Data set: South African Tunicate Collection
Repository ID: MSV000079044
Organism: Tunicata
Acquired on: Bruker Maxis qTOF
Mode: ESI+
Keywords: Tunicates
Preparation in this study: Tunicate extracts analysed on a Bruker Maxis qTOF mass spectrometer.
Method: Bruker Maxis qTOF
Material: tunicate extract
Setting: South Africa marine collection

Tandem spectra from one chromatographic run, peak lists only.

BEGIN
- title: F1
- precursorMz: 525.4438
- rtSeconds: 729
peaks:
113.9824,"44"
522.5773,"32"
522.6427,"62"
523.3145,"52"
523.4760,"100"
523.6357,"26"
END

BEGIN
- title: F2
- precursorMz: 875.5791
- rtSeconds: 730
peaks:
231.1165,"19"
290.1916,"15"
295.1405,"28"
305.1226,"52"
306.1266,"22"
307.1263,"16"
316.1740,"20"
323.1323,"41"
324.1301,"17"
362.1743,"18"
421.2316,"18"
445.2785,"15"
644.4695,"17"
703.4868,"20"
763.5075,"21"
813.6445,"32"
815.6094,"36"
871.6420,"15"
871.7791,"16"
872.6797,"100"
872.7875,"16"
873.6779,"61"
END

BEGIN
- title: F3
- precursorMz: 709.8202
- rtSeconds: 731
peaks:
267.1924,"64"
288.1439,"65"
389.2741,"92"
397.9605,"65"
409.8032,"71"
415.7877,"70"
447.3230,"50"
463.3325,"57"
487.2968,"74"
503.3484,"53"
505.0408,"71"
518.8557,"62"
543.4241,"72"
593.4423,"59"
690.0018,"64"
702.9391,"73"
704.2084,"58"
706.1013,"68"
706.1733,"58"
706.5672,"100"
707.1675,"55"
707.5236,"89"
END

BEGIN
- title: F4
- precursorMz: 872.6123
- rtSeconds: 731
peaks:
190.9016,"37"
277.1086,"79"
287.0959,"61"
305.1101,"100"
323.1237,"96"
324.1263,"44"
333.1754,"48"
374.2065,"49"
384.2389,"39"
391.2922,"37"
532.3441,"48"
699.4799,"37"
700.4828,"65"
703.4454,"43"
763.4609,"58"
763.7916,"36"
812.6218,"78"
815.5745,"89"
816.5942,"54"
817.5933,"40"
870.6077,"70"
870.6532,"64"
END

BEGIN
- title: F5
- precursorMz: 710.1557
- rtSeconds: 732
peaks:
166.0910,"53"
175.1343,"73"
320.2490,"50"
351.2328,"46"
389.2687,"55"
417.3020,"49"
438.3019,"50"
453.8032,"53"
475.3034,"51"
496.3380,"48"
497.3566,"50"
621.4175,"47"
642.6891,"70"
648.0042,"50"
689.4523,"57"
706.3015,"49"
706.8359,"100"
707.4909,"44"
707.5212,"46"
707.8416,"44"
707.9622,"50"
708.5319,"45"
END

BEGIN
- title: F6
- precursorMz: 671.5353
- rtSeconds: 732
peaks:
240.2087,"71"
356.1492,"69"
596.0861,"69"
641.4393,"72"
648.1176,"93"
667.7914,"80"
669.4344,"53"
669.4818,"77"
669.5352,"100"
669.6566,"48"
END

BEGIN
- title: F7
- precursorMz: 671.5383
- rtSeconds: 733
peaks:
332.1608,"46"
605.3880,"36"
648.0782,"47"
648.3899,"34"
648.7467,"37"
667.6779,"47"
668.0858,"34"
668.1765,"56"
668.4092,"33"
669.3945,"46"
669.4961,"100"
669.9233,"30"
END

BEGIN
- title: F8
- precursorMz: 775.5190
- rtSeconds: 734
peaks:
204.1369,"62"
230.1365,"57"
267.0687,"56"
278.1363,"53"
373.7220,"60"
441.7330,"53"
453.2710,"77"
455.2861,"62"
532.3132,"60"
648.0949,"56"
663.3739,"63"
697.0900,"53"
716.4691,"65"
733.4733,"55"
741.1268,"49"
763.9289,"53"
772.5967,"56"
773.1458,"100"
773.4731,"76"
773.6060,"52"
773.6978,"53"
773.8203,"82"
END

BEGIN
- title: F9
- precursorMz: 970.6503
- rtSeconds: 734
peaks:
117.0886,"52"
159.1298,"68"
217.0931,"50"
233.1707,"43"
308.1468,"42"
351.0848,"55"
354.1459,"42"
372.1567,"72"
400.1505,"100"
418.1581,"86"
418.2629,"39"
419.1599,"50"
501.2704,"36"
505.2997,"57"
563.3861,"55"
798.4615,"44"
910.5801,"45"
912.5902,"36"
967.6161,"47"
968.0906,"43"
968.6122,"41"
968.6280,"49"
END

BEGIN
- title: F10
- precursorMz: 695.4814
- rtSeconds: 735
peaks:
117.0843,"60"
233.1573,"85"
299.1936,"35"
302.1938,"45"
311.2781,"30"
371.7331,"43"
373.8758,"41"
410.2313,"41"
476.3024,"45"
477.2414,"57"
545.3410,"38"
563.3422,"51"
593.3492,"60"
606.8325,"43"
652.3719,"33"
692.0754,"36"
692.4271,"31"
692.7230,"41"
692.9001,"43"
693.4157,"70"
693.4814,"100"
END

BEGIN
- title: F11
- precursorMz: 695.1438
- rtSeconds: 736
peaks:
117.0880,"43"
172.1110,"52"
175.9941,"50"
273.1741,"50"
315.8673,"54"
334.2126,"47"
339.8609,"46"
374.2437,"93"
379.8703,"45"
512.3340,"35"
525.3359,"48"
571.8318,"46"
642.7283,"52"
649.0564,"46"
670.9180,"46"
678.6569,"46"
692.4437,"54"
692.7634,"43"
693.4404,"38"
693.4889,"100"
693.5636,"41"
695.1373,"99"
END

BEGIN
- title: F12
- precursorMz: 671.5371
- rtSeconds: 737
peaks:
129.9843,"43"
339.9067,"64"
605.4127,"44"
608.5158,"65"
667.5868,"61"
668.1387,"71"
668.4447,"100"
668.6240,"88"
669.3342,"47"
669.5192,"70"
END

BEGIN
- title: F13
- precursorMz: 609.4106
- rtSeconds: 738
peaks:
369.2126,"95"
441.2364,"98"
541.2928,"100"
606.4172,"69"
607.4125,"87"
END

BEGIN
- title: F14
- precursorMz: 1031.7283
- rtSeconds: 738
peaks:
115.0756,"26"
117.0933,"51"
175.1318,"27"
186.1236,"70"
206.1417,"41"
233.1706,"30"
331.2288,"35"
331.2650,"35"
369.1405,"25"
563.3766,"23"
679.4807,"43"
737.5063,"39"
765.4997,"23"
768.5240,"25"
789.5692,"24"
796.5283,"34"
826.5608,"34"
827.5549,"47"
1028.7662,"28"
1029.7621,"100"
1031.7334,"61"
END

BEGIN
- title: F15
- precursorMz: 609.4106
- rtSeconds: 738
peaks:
221.0867,"80"
255.3048,"59"
369.2235,"78"
370.2309,"97"
441.2448,"100"
606.4502,"44"
607.4248,"69"
607.4920,"48"
END

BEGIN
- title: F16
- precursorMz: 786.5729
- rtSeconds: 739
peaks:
207.1081,"31"
235.0996,"46"
279.0966,"100"
297.1106,"33"
347.2428,"28"
360.2220,"29"
440.8192,"27"
447.2985,"24"
465.2938,"30"
505.3419,"32"
609.4305,"28"
610.4350,"25"
617.4222,"26"
621.4450,"27"
674.4763,"27"
677.4604,"41"
729.5472,"46"
730.5432,"28"
767.5200,"24"
783.5665,"32"
784.1937,"34"
784.5905,"33"
END

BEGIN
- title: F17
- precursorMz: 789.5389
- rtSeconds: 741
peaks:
189.1003,"25"
207.1116,"52"
235.1073,"55"
251.1003,"22"
261.0882,"26"
269.1120,"22"
279.0993,"91"
280.1026,"32"
297.1104,"64"
353.1740,"31"
565.3231,"21"
617.4312,"90"
618.4303,"24"
674.4915,"19"
675.4903,"23"
677.4506,"61"
678.4475,"25"
729.5599,"97"
730.5612,"37"
731.5632,"21"
786.6155,"100"
787.6222,"37"
END

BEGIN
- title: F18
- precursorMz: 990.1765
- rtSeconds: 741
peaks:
369.2777,"43"
505.3492,"39"
523.4044,"49"
563.4124,"31"
610.4444,"31"
953.2052,"52"
980.7161,"50"
986.2911,"39"
986.7300,"58"
986.8024,"54"
987.1777,"28"
987.2401,"55"
987.7405,"100"
988.2618,"95"
988.3389,"31"
END

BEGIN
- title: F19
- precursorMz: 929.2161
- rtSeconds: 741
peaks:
267.0128,"34"
282.0680,"24"
285.0207,"33"
299.0790,"44"
300.0860,"29"
342.0397,"30"
355.0869,"55"
356.0856,"100"
357.0804,"72"
358.0894,"28"
359.0453,"41"
361.0430,"23"
371.1175,"36"
372.1259,"65"
373.1161,"47"
429.1087,"23"
430.1122,"25"
431.1115,"34"
446.1397,"48"
790.5829,"22"
926.2059,"28"
926.3010,"29"
END

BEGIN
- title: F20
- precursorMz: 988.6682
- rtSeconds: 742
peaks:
117.1012,"46"
186.1272,"48"
204.1620,"65"
390.2733,"46"
505.3742,"63"
683.5016,"61"
985.7052,"54"
986.2471,"49"
986.7224,"68"
986.7436,"56"
987.0731,"100"
END

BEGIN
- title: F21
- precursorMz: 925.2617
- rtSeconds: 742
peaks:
223.0718,"38"
225.0586,"29"
267.0086,"29"
281.0667,"38"
285.0208,"27"
297.0951,"36"
299.0740,"31"
301.0762,"28"
341.0381,"24"
355.0850,"100"
356.0904,"47"
357.0832,"40"
359.0442,"46"
360.0409,"23"
371.1160,"67"
372.1187,"25"
373.1165,"24"
429.1074,"52"
430.1092,"36"
445.1402,"44"
446.1434,"45"
447.1358,"34"
END

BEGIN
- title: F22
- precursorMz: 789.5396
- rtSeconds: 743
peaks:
207.1125,"12"
217.0961,"22"
233.0902,"17"
235.1111,"21"
251.1066,"16"
261.0876,"17"
279.1004,"100"
280.1060,"32"
297.1114,"31"
353.1779,"12"
505.3020,"27"
506.3082,"15"
617.4312,"53"
618.4319,"11"
674.4920,"11"
677.4499,"49"
678.4581,"20"
729.5686,"54"
730.5605,"30"
731.5675,"13"
786.6253,"28"
787.6325,"40"
END

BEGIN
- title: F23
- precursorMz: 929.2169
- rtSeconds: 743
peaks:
223.0768,"43"
281.0669,"42"
285.0237,"38"
287.0203,"27"
299.0792,"57"
300.0755,"51"
341.0338,"25"
355.0898,"48"
356.0869,"100"
357.0833,"41"
359.0424,"47"
360.0440,"25"
361.0391,"40"
371.1204,"71"
372.1189,"61"
373.1174,"51"
429.1036,"42"
430.1120,"28"
445.1435,"41"
446.1418,"34"
926.3126,"33"
927.3131,"34"
END

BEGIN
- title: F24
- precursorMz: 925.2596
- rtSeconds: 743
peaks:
223.0735,"30"
225.0564,"25"
267.0162,"20"
285.0234,"47"
299.0767,"39"
300.0771,"15"
341.0346,"44"
343.0304,"21"
355.0879,"100"
356.0898,"43"
357.0873,"25"
359.0460,"59"
360.0565,"24"
361.0447,"16"
371.1225,"81"
372.1178,"38"
373.1154,"28"
374.1006,"17"
429.1125,"55"
445.1428,"46"
446.1386,"18"
447.1410,"20"
END

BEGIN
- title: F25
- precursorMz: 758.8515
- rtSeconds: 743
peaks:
195.1569,"63"
257.9388,"52"
317.1834,"73"
336.2269,"66"
365.2436,"70"
373.1002,"65"
379.1870,"66"
389.2726,"56"
405.2745,"89"
465.9932,"66"
467.3296,"55"
497.8426,"66"
555.3784,"63"
583.4196,"66"
613.3726,"65"
614.4271,"63"
691.5452,"76"
692.5374,"79"
755.2302,"74"
755.5460,"100"
755.7078,"49"
755.7849,"51"
END

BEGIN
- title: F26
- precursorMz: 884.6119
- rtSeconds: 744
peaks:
256.1793,"48"
300.1707,"30"
328.1730,"46"
355.0837,"45"
374.1808,"64"
375.1862,"33"
476.3223,"33"
483.3276,"35"
524.4139,"35"
539.7086,"34"
607.4012,"31"
712.5075,"51"
772.5345,"73"
773.5602,"53"
824.6472,"100"
825.6546,"43"
826.6588,"34"
881.5912,"43"
882.3103,"48"
882.5697,"49"
882.6577,"80"
882.9725,"81"
END

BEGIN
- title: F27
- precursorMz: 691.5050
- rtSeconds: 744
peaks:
267.1981,"14"
277.1924,"13"
296.8847,"16"
419.3017,"15"
422.2881,"13"
438.3152,"13"
447.2841,"13"
448.2984,"13"
482.3399,"13"
505.3611,"16"
521.3487,"20"
577.4150,"19"
578.4153,"25"
579.4214,"34"
605.4456,"24"
626.8225,"15"
667.4859,"13"
667.8244,"14"
688.5159,"19"
689.5336,"100"
689.6106,"13"
689.8748,"15"
END

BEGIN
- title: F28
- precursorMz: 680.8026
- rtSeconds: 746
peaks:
166.1378,"61"
334.7317,"63"
389.2841,"57"
403.2841,"63"
431.3003,"87"
435.3185,"68"
447.3135,"42"
467.3494,"65"
491.3437,"57"
525.3607,"57"
639.3945,"44"
648.5130,"77"
677.5002,"96"
677.7867,"62"
677.8466,"100"
678.4832,"40"
678.5966,"47"
678.9678,"60"
END

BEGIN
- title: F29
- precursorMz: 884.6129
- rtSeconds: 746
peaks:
122.1041,"39"
139.0845,"25"
237.1061,"24"
328.1790,"38"
330.1880,"40"
346.1777,"30"
365.0276,"27"
374.1861,"100"
374.2504,"26"
375.1989,"31"
392.1954,"26"
448.2644,"31"
467.2896,"26"
629.4373,"29"
712.5112,"68"
719.5897,"28"
772.5741,"26"
824.6439,"64"
824.7599,"30"
825.6533,"50"
882.6462,"38"
882.8289,"37"
END

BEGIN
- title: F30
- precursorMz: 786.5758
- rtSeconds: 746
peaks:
189.0993,"8"
207.1131,"27"
215.0780,"13"
217.1011,"11"
233.0944,"27"
235.1145,"12"
251.1084,"16"
261.0903,"17"
279.1042,"100"
280.1036,"13"
297.1150,"21"
298.1199,"15"
353.1820,"15"
617.4398,"52"
618.4330,"13"
674.5098,"9"
677.4592,"16"
678.4666,"16"
719.5849,"9"
729.5754,"40"
730.5744,"31"
784.6028,"10"
END

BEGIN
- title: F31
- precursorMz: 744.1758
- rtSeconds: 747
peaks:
130.1666,"50"
175.1490,"41"
316.2351,"53"
341.2568,"53"
352.2485,"51"
364.2605,"60"
380.2686,"42"
381.7753,"50"
402.2917,"39"
459.8454,"51"
494.6552,"50"
540.3954,"44"
555.3858,"69"
655.6068,"61"
678.0186,"52"
700.6440,"49"
721.5286,"46"
725.4984,"50"
740.1913,"67"
740.5500,"41"
740.8599,"100"
742.6175,"49"
END

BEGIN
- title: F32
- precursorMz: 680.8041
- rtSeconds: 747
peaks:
281.8660,"56"
305.8946,"61"
351.2434,"40"
375.2713,"37"
389.2847,"56"
431.3035,"37"
436.6667,"62"
513.4192,"72"
518.3866,"43"
519.4146,"62"
572.7349,"55"
611.4506,"66"
670.0204,"56"
671.2360,"60"
675.5247,"57"
677.5356,"100"
677.6049,"66"
678.9822,"68"
END

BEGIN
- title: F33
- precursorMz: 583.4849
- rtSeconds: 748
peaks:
581.3215,"100"
581.5076,"89"
END

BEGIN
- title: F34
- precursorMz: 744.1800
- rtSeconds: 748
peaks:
103.0855,"72"
117.0967,"56"
166.1039,"70"
186.1372,"74"
311.3243,"53"
364.2589,"79"
417.8013,"73"
420.2766,"74"
468.3387,"70"
549.3965,"100"
689.5226,"47"
740.5624,"80"
740.8887,"48"
741.0635,"74"
741.5521,"60"
742.5953,"60"
END

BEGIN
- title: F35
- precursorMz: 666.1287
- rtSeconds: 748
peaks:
117.0985,"88"
215.1642,"72"
228.8355,"53"
233.1904,"69"
305.8929,"59"
311.2277,"61"
311.3154,"56"
344.9250,"59"
360.7826,"53"
402.9630,"56"
438.3167,"100"
447.3568,"91"
500.1140,"53"
517.3936,"60"
645.4451,"58"
660.1799,"78"
660.3644,"75"
660.4999,"93"
661.1550,"56"
661.8383,"56"
663.4644,"67"
664.5162,"77"
END

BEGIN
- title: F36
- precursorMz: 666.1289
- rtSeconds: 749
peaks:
175.1419,"61"
186.1383,"74"
244.1865,"74"
267.1866,"84"
298.9051,"71"
306.2263,"78"
344.9117,"80"
363.2710,"71"
402.6540,"77"
429.8248,"72"
438.8066,"71"
496.8621,"79"
525.8911,"100"
563.4123,"66"
603.4606,"59"
621.4792,"61"
624.5301,"77"
634.7161,"71"
645.9746,"89"
660.1768,"57"
660.5411,"78"
663.0334,"67"
END

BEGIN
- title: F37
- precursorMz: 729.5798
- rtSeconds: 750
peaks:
255.1814,"36"
255.2554,"40"
321.2332,"53"
331.2563,"54"
335.2458,"55"
352.9533,"52"
357.2183,"56"
421.9796,"58"
467.8897,"56"
475.3384,"68"
496.3695,"37"
506.4067,"52"
591.9359,"34"
685.4905,"96"
687.5178,"46"
723.8678,"85"
725.5222,"51"
725.8730,"34"
726.0477,"37"
726.5272,"39"
727.0536,"42"
727.6237,"100"
END

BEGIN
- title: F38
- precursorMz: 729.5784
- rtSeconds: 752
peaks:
194.1380,"45"
313.2334,"37"
325.2472,"64"
364.2731,"51"
409.3039,"36"
458.8250,"57"
467.8452,"54"
476.3432,"44"
582.4376,"50"
620.4708,"45"
661.8452,"54"
685.4876,"59"
723.9296,"50"
726.2064,"59"
726.2935,"63"
726.5414,"87"
726.6763,"65"
726.8987,"88"
727.5272,"59"
727.5704,"50"
727.6141,"100"
729.5711,"91"
END

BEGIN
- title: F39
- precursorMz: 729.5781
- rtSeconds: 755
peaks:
188.1019,"61"
244.1657,"58"
257.8394,"60"
306.2179,"64"
311.2114,"57"
321.2269,"60"
388.2594,"99"
410.7811,"60"
411.1561,"62"
414.8098,"61"
419.2285,"60"
463.2964,"73"
574.8969,"82"
591.3987,"97"
667.4745,"80"
685.4550,"81"
686.4554,"100"
726.0051,"74"
726.1569,"68"
726.2515,"58"
727.0068,"61"
727.4675,"59"
END

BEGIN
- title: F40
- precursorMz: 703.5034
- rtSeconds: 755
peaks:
337.9683,"11"
349.1380,"8"
461.2765,"9"
479.2727,"52"
479.3251,"9"
480.2787,"12"
481.2912,"7"
536.4913,"12"
591.4050,"100"
592.4044,"39"
593.4148,"10"
668.1474,"8"
682.1545,"11"
700.5522,"12"
700.7072,"10"
700.8321,"12"
701.1435,"10"
701.4810,"10"
701.5039,"12"
701.8264,"18"
END

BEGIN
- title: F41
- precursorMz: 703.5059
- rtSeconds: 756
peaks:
349.1276,"5"
359.0320,"6"
367.1393,"5"
384.2324,"5"
392.0689,"5"
449.3080,"5"
461.2614,"9"
479.2737,"32"
481.2851,"5"
578.7021,"6"
591.4011,"100"
592.4053,"30"
593.4166,"17"
594.3967,"6"
647.4526,"6"
647.4901,"7"
667.4891,"7"
668.1407,"7"
700.8180,"5"
701.1537,"13"
701.4927,"19"
701.8236,"15"
END

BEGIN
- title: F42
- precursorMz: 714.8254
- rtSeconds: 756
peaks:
175.1467,"58"
325.2450,"95"
337.1108,"94"
350.2411,"100"
381.2248,"88"
389.2718,"66"
397.9704,"92"
410.9896,"97"
412.9595,"92"
424.2755,"77"
647.4597,"94"
656.4633,"89"
667.4863,"89"
711.1831,"62"
711.4991,"85"
711.8113,"78"
711.8289,"74"
END

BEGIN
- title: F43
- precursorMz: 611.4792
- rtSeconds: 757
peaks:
149.8800,"30"
167.0597,"50"
221.0933,"42"
225.0447,"25"
239.0975,"45"
267.0029,"24"
268.0006,"35"
285.0226,"77"
286.0121,"22"
299.0689,"56"
300.0684,"47"
344.9863,"45"
345.9821,"21"
355.0760,"100"
356.0802,"50"
357.0751,"42"
358.0686,"25"
373.0934,"28"
507.4492,"38"
565.4973,"35"
566.4875,"29"
609.4292,"51"
END

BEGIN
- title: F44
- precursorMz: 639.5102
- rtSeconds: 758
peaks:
183.1181,"100"
637.5029,"79"
637.5751,"73"
END

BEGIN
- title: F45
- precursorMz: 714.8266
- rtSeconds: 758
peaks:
137.1157,"75"
157.1220,"64"
175.1319,"51"
215.1396,"60"
233.1761,"56"
273.1974,"63"
453.3090,"91"
460.3202,"48"
477.3177,"57"
505.3386,"42"
525.8633,"57"
563.3973,"82"
636.5580,"56"
691.4699,"67"
693.1549,"57"
708.3118,"57"
710.8158,"45"
711.4873,"60"
711.8384,"51"
711.9947,"44"
712.1343,"73"
712.5239,"100"
END

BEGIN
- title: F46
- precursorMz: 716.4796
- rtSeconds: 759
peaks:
203.1558,"29"
291.2103,"26"
293.2161,"28"
314.2242,"28"
328.2140,"26"
332.9183,"37"
379.7583,"28"
438.3064,"38"
467.8500,"30"
477.3025,"33"
482.8220,"26"
568.1050,"30"
569.4189,"30"
605.4319,"27"
626.9511,"30"
647.5705,"27"
704.1216,"27"
708.8349,"26"
713.5642,"43"
714.5324,"100"
714.8380,"91"
END

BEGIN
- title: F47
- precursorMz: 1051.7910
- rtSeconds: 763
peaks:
537.4171,"100"
538.4207,"34"
539.4183,"11"
END

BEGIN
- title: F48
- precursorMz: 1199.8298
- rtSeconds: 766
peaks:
537.4230,"100"
538.4263,"27"
539.4249,"10"
685.4704,"21"
686.4775,"14"
END

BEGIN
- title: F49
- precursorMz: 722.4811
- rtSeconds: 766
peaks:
383.1605,"4"
439.2251,"15"
440.2257,"6"
495.2906,"72"
495.3481,"5"
496.2968,"13"
497.3032,"5"
551.3571,"38"
552.3588,"15"
554.3776,"4"
607.4188,"10"
608.4193,"10"
663.4856,"100"
664.4896,"45"
665.4953,"17"
685.4725,"39"
685.5573,"4"
686.4813,"12"
END

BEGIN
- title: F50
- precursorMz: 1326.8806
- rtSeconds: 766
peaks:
287.0388,"4"
439.2348,"4"
495.2910,"9"
496.3019,"7"
551.3590,"23"
552.3604,"15"
606.4188,"4"
607.4211,"74"
608.4251,"31"
609.4267,"10"
663.4868,"100"
664.4864,"61"
665.4959,"7"
666.4871,"4"
END

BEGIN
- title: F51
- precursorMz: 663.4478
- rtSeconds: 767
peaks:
327.0965,"8"
363.1908,"5"
383.1639,"20"
384.1664,"10"
439.2275,"62"
440.2317,"22"
495.2932,"100"
496.2968,"51"
497.3004,"5"
551.3572,"24"
552.3616,"8"
553.3680,"5"
607.4261,"33"
608.4288,"19"
609.4250,"5"
610.4332,"5"
661.5428,"5"
END

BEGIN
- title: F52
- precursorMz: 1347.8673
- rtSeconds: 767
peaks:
663.4876,"10"
685.4749,"100"
686.4770,"54"
687.4810,"13"
END

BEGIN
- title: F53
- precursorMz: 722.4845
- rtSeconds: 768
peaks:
439.2307,"15"
440.2264,"5"
495.2943,"77"
496.2971,"20"
497.2991,"9"
551.3591,"45"
552.3633,"14"
607.4208,"11"
608.4305,"6"
663.4905,"82"
664.4944,"29"
665.4939,"11"
685.4745,"100"
686.4769,"30"
END

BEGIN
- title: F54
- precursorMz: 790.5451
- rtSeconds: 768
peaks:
103.0803,"6"
122.1057,"19"
123.1052,"16"
124.0960,"27"
128.1141,"100"
130.1660,"63"
131.1733,"8"
291.9336,"6"
338.2053,"6"
355.2507,"6"
495.2939,"22"
496.2998,"14"
551.3699,"12"
552.3522,"7"
658.9794,"6"
664.4962,"17"
665.5029,"6"
786.5844,"9"
787.6686,"15"
788.6104,"8"
788.6896,"12"
788.9263,"7"
END

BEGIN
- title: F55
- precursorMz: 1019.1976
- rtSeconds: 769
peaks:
150.1031,"40"
157.1124,"78"
175.1426,"27"
186.1392,"44"
233.1953,"34"
353.2321,"28"
355.2518,"28"
355.3012,"98"
356.3146,"42"
389.2727,"49"
538.4482,"59"
561.3911,"28"
621.4564,"26"
940.2017,"26"
1013.6670,"26"
1016.2755,"85"
1016.7775,"100"
1017.2372,"38"
1017.2891,"49"
END

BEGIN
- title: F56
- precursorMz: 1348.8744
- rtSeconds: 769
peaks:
685.4794,"100"
686.4819,"45"
687.4852,"12"
END

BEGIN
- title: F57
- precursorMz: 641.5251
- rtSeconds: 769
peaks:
409.1738,"14"
537.4315,"100"
561.5483,"21"
619.9244,"17"
639.3817,"18"
639.4413,"15"
END

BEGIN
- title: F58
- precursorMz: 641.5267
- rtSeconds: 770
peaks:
121.1003,"20"
240.9720,"29"
537.4297,"100"
538.4351,"44"
577.4106,"21"
638.6445,"13"
END

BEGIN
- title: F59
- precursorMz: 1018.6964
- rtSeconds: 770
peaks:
157.1338,"27"
175.1412,"15"
186.1378,"16"
235.1787,"21"
355.3112,"31"
358.3392,"24"
389.2797,"24"
503.4693,"25"
507.4665,"16"
537.4171,"20"
564.4559,"17"
621.4645,"26"
622.4551,"18"
679.5162,"31"
913.8923,"25"
1010.8316,"15"
1014.7775,"22"
1015.5253,"26"
1015.7584,"21"
1016.2922,"62"
1016.6811,"25"
1016.8037,"100"
END

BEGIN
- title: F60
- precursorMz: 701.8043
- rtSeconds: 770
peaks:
244.1915,"52"
282.2020,"55"
325.2486,"42"
331.2388,"53"
339.9232,"54"
402.2945,"53"
422.1752,"59"
440.3431,"60"
467.3272,"39"
476.0204,"50"
509.4042,"50"
518.3679,"46"
561.3922,"38"
591.4156,"63"
638.2249,"50"
682.8639,"55"
698.5447,"55"
698.5972,"69"
699.3808,"57"
699.5311,"70"
699.8728,"56"
700.1967,"100"
END
